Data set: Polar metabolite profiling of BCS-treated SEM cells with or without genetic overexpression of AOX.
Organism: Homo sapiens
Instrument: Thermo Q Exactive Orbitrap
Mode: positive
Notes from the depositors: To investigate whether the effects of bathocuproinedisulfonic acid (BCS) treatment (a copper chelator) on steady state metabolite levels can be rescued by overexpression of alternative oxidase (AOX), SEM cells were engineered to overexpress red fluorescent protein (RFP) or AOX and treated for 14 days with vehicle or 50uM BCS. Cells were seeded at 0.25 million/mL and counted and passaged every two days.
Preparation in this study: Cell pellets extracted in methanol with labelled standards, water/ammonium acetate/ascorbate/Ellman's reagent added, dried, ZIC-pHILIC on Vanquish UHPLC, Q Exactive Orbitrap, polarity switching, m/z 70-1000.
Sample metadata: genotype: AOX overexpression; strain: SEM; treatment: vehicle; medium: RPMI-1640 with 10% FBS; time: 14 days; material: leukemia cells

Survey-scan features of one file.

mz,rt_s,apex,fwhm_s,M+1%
132.076,531,2.3e7,12,5
104.107,531,8.8e6,12,5
441.160,532,3.1e7,10,21
280.091,532,9.4e5,9,23
74.096,534,1.6e6,40,-
258.109,535,1.2e8,12,9
156.076,535,9.2e6,13,7
442.126,535,6.6e5,6,-
165.087,537,1.7e7,24,-
90.055,537,8.7e6,12,4
94.062,537,3.8e6,10,-
232.042,537,3.4e6,7,7
148.060,537,3.0e6,6,-
118.079,537,2.0e6,21,-
230.026,537,1.1e6,7,-
129.066,537,1.0e6,10,8
249.107,537,7.4e5,21,-
164.084,537,6.9e5,22,-
124.999,537,6.0e5,13,-
333.085,538,4.4e7,35,11
336.088,538,7.0e6,35,9
319.019,538,2.1e6,18,16
666.128,538,1.2e6,12,27
345.054,538,6.8e5,9,-
337.029,540,6.5e6,18,15
338.340,540,5.9e5,15,23
126.022,541,2.4e7,13,2
192.050,541,6.3e6,16,6
174.039,541,3.4e6,16,7
251.036,541,1.8e6,10,-
110.027,541,1.7e6,9,-
210.060,541,1.4e6,24,7
323.093,541,9.1e5,16,-
148.003,541,6.2e5,16,-
177.039,543,3.7e7,18,-
141.018,543,8.9e6,18,6
199.021,543,5.3e6,32,-
194.065,543,3.5e6,21,8
95.012,543,3.4e6,7,-
159.028,543,8.1e5,19,-
131.053,544,3.5e6,6,-
368.080,544,2.9e6,18,13
84.044,544,2.9e6,6,-
373.035,544,1.0e6,25,19
166.071,544,6.0e5,19,-
101.071,546,1.2e6,6,-
129.018,547,5.4e6,18,-
95.012,547,3.3e6,13,-
110.027,547,2.0e6,10,-
394.076,547,9.1e5,25,16
113.023,547,7.6e5,18,-
486.070,547,7.6e5,19,19
170.057,549,4.1e7,12,4
361.055,549,1.2e7,29,13
348.068,549,5.7e6,10,9
378.081,549,4.3e6,31,15
178.042,549,2.4e6,19,-
130.043,549,1.0e6,12,-
72.080,549,7.5e5,12,-
85.028,549,6.0e5,22,-
111.007,549,6.0e5,18,-
360.059,550,3.1e6,29,-
237.005,550,1.3e6,26,6
255.016,550,1.1e6,25,-
130.044,551,1.6e6,9,-
377.085,551,9.9e5,29,-
232.081,551,6.4e5,10,-
102.055,553,8.9e5,21,-
130.049,554,2.9e8,12,6
84.044,554,1.3e7,12,5
101.071,554,3.9e6,12,5
147.076,556,2.5e8,12,6
664.112,556,8.7e6,10,23
171.076,556,5.1e6,12,9
148.073,556,1.9e6,12,-
332.560,556,1.4e6,10,30
123.055,556,8.5e5,12,-
136.061,556,7.5e5,19,-
116.034,557,2.2e6,4,-
130.045,557,2.0e6,12,-
102.127,557,1.1e6,7,-
131.047,557,1.0e6,12,-
848.123,557,6.3e5,10,41
87.055,559,6.2e6,4,6
233.076,559,7.2e5,29,-
74.023,560,1.5e6,6,-
90.055,560,1.2e6,4,-
133.060,562,1.5e8,9,0
116.034,562,6.6e6,7,5
493.109,562,1.9e6,10,18
88.039,562,1.6e6,10,-
134.057,562,1.3e6,9,-
284.028,562,1.3e6,19,24
375.038,562,8.8e5,27,-
189.196,562,7.3e5,9,-
551.072,562,5.9e5,19,-
134.064,563,7.1e6,6,2
104.070,563,2.0e6,6,-
263.086,563,9.3e5,10,-
383.037,565,8.5e6,34,13
90.055,565,2.8e6,6,4
191.066,565,2.5e6,9,8
382.040,565,2.2e6,34,-
257.076,565,1.1e6,10,12
347.070,565,1.1e6,13,-
276.997,565,9.9e5,34,-
743.084,565,6.1e5,22,41
329.060,565,5.9e5,12,-
399.010,566,1.2e6,34,15
224.076,566,1.2e6,7,-
190.071,566,9.5e5,7,-
106.050,568,5.0e6,7,2
156.076,568,3.9e6,6,-
162.076,568,2.5e6,10,6
90.055,568,1.9e6,6,6
110.057,568,1.4e6,9,-
114.091,568,9.6e5,123,-
180.086,568,6.5e5,12,-
104.070,569,7.9e6,7,4
88.112,569,1.6e6,13,-
86.060,569,1.5e6,7,-
87.044,569,1.5e6,9,-
508.108,569,7.5e5,7,17
118.086,571,2.5e6,16,-
131.117,571,1.3e6,6,-
156.076,572,3.5e6,10,-
355.066,572,1.6e6,12,11
252.107,574,8.7e5,10,11
136.063,575,1.7e6,7,-
148.060,577,1.9e8,12,0
130.050,577,9.4e7,9,5
84.044,577,1.3e7,12,4
149.063,577,1.2e7,12,2
102.055,577,9.8e6,9,3
154.074,577,6.3e6,12,-
171.076,577,1.7e6,12,9
131.033,577,9.3e5,9,-
278.086,577,6.3e5,7,19
216.062,578,2.1e6,9,-
340.026,580,6.5e5,7,-
114.091,581,1.6e6,30,10
98.983,581,5.9e5,6,-
399.142,583,6.0e6,19,15
206.055,583,2.9e6,15,5
131.118,583,2.9e6,19,-
118.086,583,2.3e6,493,-
156.042,583,8.2e5,10,-
339.106,584,2.3e6,10,-
74.096,584,1.9e6,25,6
185.070,584,1.6e6,16,-
184.138,584,9.7e5,13,-
159.076,584,7.5e5,16,-
184.086,584,6.7e5,13,-
86.096,584,6.0e5,12,-
389.119,585,1.1e6,10,-
550.205,585,5.9e5,7,-
184.073,587,4.7e8,16,6
367.137,587,6.3e7,10,11
124.999,587,2.2e6,13,3
427.103,587,1.9e6,10,15
176.103,587,8.1e5,16,-
395.158,587,7.4e5,13,20
262.050,588,8.2e6,27,4
134.044,588,1.6e6,10,6
139.055,588,1.0e6,9,-
98.983,588,9.4e5,19,-
184.066,591,3.3e6,16,-
688.127,593,3.5e6,12,28
691.131,594,6.3e5,12,24
505.068,596,4.1e7,12,20
508.071,596,6.7e6,12,16
131.118,596,1.4e6,13,-
166.070,597,4.5e6,7,-
527.050,599,1.1e6,12,19
173.021,599,6.3e5,10,-
477.078,602,7.0e5,19,21
250.091,603,1.1e6,10,9
189.196,603,1.1e6,71,13
102.127,603,6.1e5,124,-
166.071,606,1.6e7,12,5
148.060,608,2.7e6,20,-
428.034,609,2.9e6,14,12
210.060,609,1.0e6,15,9
192.050,609,6.9e5,15,9
74.096,611,2.1e6,476,-
245.112,611,7.0e5,14,12
608.087,612,3.5e6,12,24
204.086,612,2.4e6,11,8
114.091,612,9.9e5,591,-
138.055,612,9.1e5,12,8
630.065,612,8.3e5,12,19
293.097,614,6.2e5,14,12
275.087,618,6.8e5,12,11
249.045,621,1.1e6,12,-
231.097,623,6.4e5,14,10
88.112,628,6.8e5,96,-
148.060,637,4.9e6,9,7
263.123,637,3.7e6,9,12
165.087,637,3.6e6,34,-
156.076,638,1.5e6,35,6
